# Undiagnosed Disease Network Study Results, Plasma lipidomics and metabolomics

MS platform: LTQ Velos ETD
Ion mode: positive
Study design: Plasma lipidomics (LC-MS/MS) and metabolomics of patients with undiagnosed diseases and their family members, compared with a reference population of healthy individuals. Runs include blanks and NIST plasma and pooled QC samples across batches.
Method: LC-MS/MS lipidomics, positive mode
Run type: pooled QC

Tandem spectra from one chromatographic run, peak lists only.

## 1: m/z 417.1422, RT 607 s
strong (>30%): 327.0501 329.1149 357.0565 399.2738
medium (5-30%): 227.1590 269.2281 287.2654 303.2227 313.2635 329.8911 343.1689 358.1725 361.3562 372.7607 385.2191 389.4452 400.3278 401.0363

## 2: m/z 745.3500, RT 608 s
strong (>30%): 184.0731
medium (5-30%): 133.0864 347.1060 401.2078 631.2324 687.2983
weak (<5%): 102.9327 113.9715 125.9084 185.0780 248.2856 251.2144 445.2126 541.5320 561.9850 584.8361 729.9154

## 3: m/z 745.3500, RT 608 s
strong (>30%): 184.0171 687.4307 727.6193 728.5911
medium (5-30%): 313.3174 357.4379 401.1191 445.2855 503.3330 647.5804 659.8655 660.6227 682.3513 685.4836 686.5055 689.2762 709.2698 726.6308

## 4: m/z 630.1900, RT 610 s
strong (>30%): 223.0887 225.0627 357.0978 371.0413 372.0803 373.0466 447.1318 594.5197 595.1802
medium (5-30%): 224.0449 355.1234 355.9985 445.2120 446.2076 545.2921 575.2368 612.3201 613.1793

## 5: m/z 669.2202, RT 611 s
strong (>30%): 369.1823 557.2089 613.2686
medium (5-30%): 93.0695 162.9961 181.0267 313.1198 397.7270 615.4717 640.1618 658.1227
weak (<5%): 144.9902 596.9086 596.9475

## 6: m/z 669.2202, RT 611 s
strong (>30%): 613.2737
medium (5-30%): 369.1494 557.1432 651.2333
weak (<5%): 571.4667

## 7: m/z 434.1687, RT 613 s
strong (>30%): 385.1069
medium (5-30%): 237.1026 384.4421 416.9177

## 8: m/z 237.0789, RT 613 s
strong (>30%): 104.1429 219.1806
medium (5-30%): 148.9440 156.1302 179.1668 201.2209
weak (<5%): 95.1156 105.1371 107.1177 113.0246 141.1368 167.0952 177.1152 191.0762 195.1651 202.1246 205.0714 219.7993

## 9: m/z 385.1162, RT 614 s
strong (>30%): 163.0604
medium (5-30%): 149.0448 181.0711 281.0510 297.0460 299.0617
weak (<5%): 147.0656 237.0795 385.1182

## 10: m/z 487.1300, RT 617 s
strong (>30%): 414.9619 417.0326 430.9841 469.3413
medium (5-30%): 263.1461 265.1210 329.0022 426.7135 427.3548 455.2934 468.4219
weak (<5%): 205.1593 223.0861 357.0678 371.2288 413.0878 451.3725 454.5358

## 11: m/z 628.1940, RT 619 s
strong (>30%): 223.1085 371.1217 444.9263 593.1703 611.4095
medium (5-30%): 281.2436 326.2750 355.0259 385.2740 415.2156 465.2054 467.3774 546.2791 569.6164 570.6327 592.1019 609.5810 610.4739

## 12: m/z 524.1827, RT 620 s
strong (>30%): 475.0398 506.3563
medium (5-30%): 184.0535 429.0631
weak (<5%): 327.1394 505.7021 507.3583
